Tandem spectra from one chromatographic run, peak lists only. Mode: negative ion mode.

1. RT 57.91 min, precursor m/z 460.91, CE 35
peaks <- data.frame(mass = c(402.77, 403.90, 218.83, 414.67, 415.89),
  h = c(100.0, 20.9, 9.1, 6.2, 4.9))

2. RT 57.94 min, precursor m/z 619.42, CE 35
peaks <- data.frame(mass = c(550.66, 573.69, 551.58, 552.58, 572.85, 352.93, 483.99, 466.92, 464.74, 462.72, 549.56, 526.98, 574.56, 350.45, 267.96, 601.05, 571.98, 465.88, 474.46, 540.88, 570.96, 575.69, 482.81, 355.19, 532.07, 441.97, 492.78, 584.00, 557.23, 294.06, 561.25, 576.71, 559.87, 599.14, 529.86, 599.89),
  h = c(100.0, 75.5, 48.4, 42.6, 36.4, 32.6, 31.5, 29.2, 24.8, 24.6, 23.8, 23.4, 22.4, 17.5, 17.2, 16.6, 15.8, 14.9, 13.8, 12.9, 12.6, 11.9, 11.2, 11.2, 10.8, 10.2, 8.9, 8.7, 8.6, 8.0, 7.9, 7.9, 7.6, 7.5, 7.3, 7.0))

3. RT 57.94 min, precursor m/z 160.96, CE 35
peaks <- data.frame(mass = c(160.91, 124.92, 130.87, 126.78, 88.91, 139.98, 141.93),
  h = c(100.0, 55.2, 6.0, 4.9, 4.8, 3.8, 2.8))

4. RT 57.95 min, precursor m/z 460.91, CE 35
peaks <- data.frame(mass = c(402.82, 403.82, 218.78, 160.98),
  h = c(100.0, 14.8, 8.7, 5.9))

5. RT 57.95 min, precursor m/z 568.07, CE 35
peaks <- data.frame(mass = c(347.80, 304.05, 207.00, 500.50, 506.22, 501.17, 522.95, 521.81, 508.31, 524.72),
  h = c(100.0, 21.4, 18.5, 10.3, 7.3, 6.7, 6.2, 5.3, 5.1, 4.7))

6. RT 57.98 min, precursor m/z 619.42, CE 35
peaks <- data.frame(mass = c(550.75, 573.75, 552.49, 464.85, 551.78, 574.65, 572.68, 601.11, 549.72, 409.39, 571.69, 567.19, 352.91, 374.81, 484.06, 575.76, 462.75, 534.40, 548.94, 576.67, 433.22, 474.19, 561.58, 533.01, 496.83, 416.20, 351.15, 438.00, 505.78, 354.64, 529.70, 399.99, 377.93, 317.27),
  h = c(100.0, 97.7, 39.8, 33.1, 31.7, 25.8, 25.4, 18.0, 17.9, 16.0, 14.9, 13.6, 12.4, 9.8, 9.4, 9.1, 8.3, 8.0, 7.6, 7.0, 6.8, 6.3, 6.3, 6.2, 6.0, 6.0, 5.9, 5.9, 4.8, 4.8, 4.8, 4.6, 4.6, 4.3))

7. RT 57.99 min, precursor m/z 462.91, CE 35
peaks <- data.frame(mass = c(404.85, 403.99, 405.91, 218.93, 220.96, 286.89),
  h = c(100.0, 21.2, 13.7, 6.8, 6.0, 4.1))

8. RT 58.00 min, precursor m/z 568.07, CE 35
peaks <- data.frame(mass = c(347.78, 207.03, 304.07, 500.76, 506.28, 521.56, 500.06),
  h = c(100.0, 20.8, 18.1, 15.6, 5.2, 5.1, 4.3))

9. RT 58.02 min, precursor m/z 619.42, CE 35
peaks <- data.frame(mass = c(550.66, 573.09, 549.78, 573.81, 552.72, 464.86, 462.72, 551.87, 571.69, 574.79, 355.02, 599.99, 482.88, 409.37, 352.28, 466.18, 601.40, 481.82, 229.01, 353.17, 483.65, 559.70, 505.82, 585.98, 471.21, 351.28, 220.89, 439.75, 540.97, 306.08, 335.96, 535.97, 453.76, 525.02, 591.47, 519.30),
  h = c(100.0, 74.8, 57.0, 45.0, 41.5, 36.4, 32.7, 32.2, 27.3, 22.2, 18.5, 16.1, 15.1, 13.5, 12.5, 10.2, 10.0, 9.8, 9.7, 9.7, 9.7, 8.3, 8.1, 7.2, 6.7, 6.5, 6.5, 6.5, 6.0, 5.8, 5.5, 5.2, 5.0, 4.9, 4.9, 4.8))

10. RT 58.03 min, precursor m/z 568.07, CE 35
peaks <- data.frame(mass = c(347.84, 206.99, 500.69, 304.04, 506.09, 522.03),
  h = c(100.0, 13.6, 12.2, 11.8, 8.3, 6.9))

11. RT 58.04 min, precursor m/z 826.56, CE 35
peaks <- data.frame(mass = c(766.31, 767.35, 764.13, 780.82, 765.01, 758.43),
  h = c(100.0, 32.9, 13.8, 7.0, 5.0, 4.1))

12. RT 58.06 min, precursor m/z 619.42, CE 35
peaks <- data.frame(mass = c(550.57, 549.68, 573.81, 573.01, 551.74, 350.39, 571.94, 482.26, 352.95, 552.87, 483.83, 575.70, 464.83, 574.54, 555.14, 442.88, 534.60, 353.99, 510.06, 560.33, 519.44, 487.95, 419.00, 441.82, 398.87, 391.02, 477.11, 397.80, 378.75, 600.76, 255.48, 499.92, 381.45, 602.17, 593.53, 462.73),
  h = c(100.0, 64.6, 59.2, 52.0, 30.3, 25.5, 22.4, 21.4, 19.9, 17.2, 16.7, 15.8, 15.3, 15.3, 14.6, 14.2, 12.9, 11.7, 10.1, 9.8, 8.8, 8.7, 8.1, 7.8, 7.4, 7.0, 7.0, 6.6, 6.2, 6.2, 6.1, 5.9, 5.8, 5.5, 5.3, 5.2))

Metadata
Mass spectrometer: Thermo Scientific LTQ FT
Accession: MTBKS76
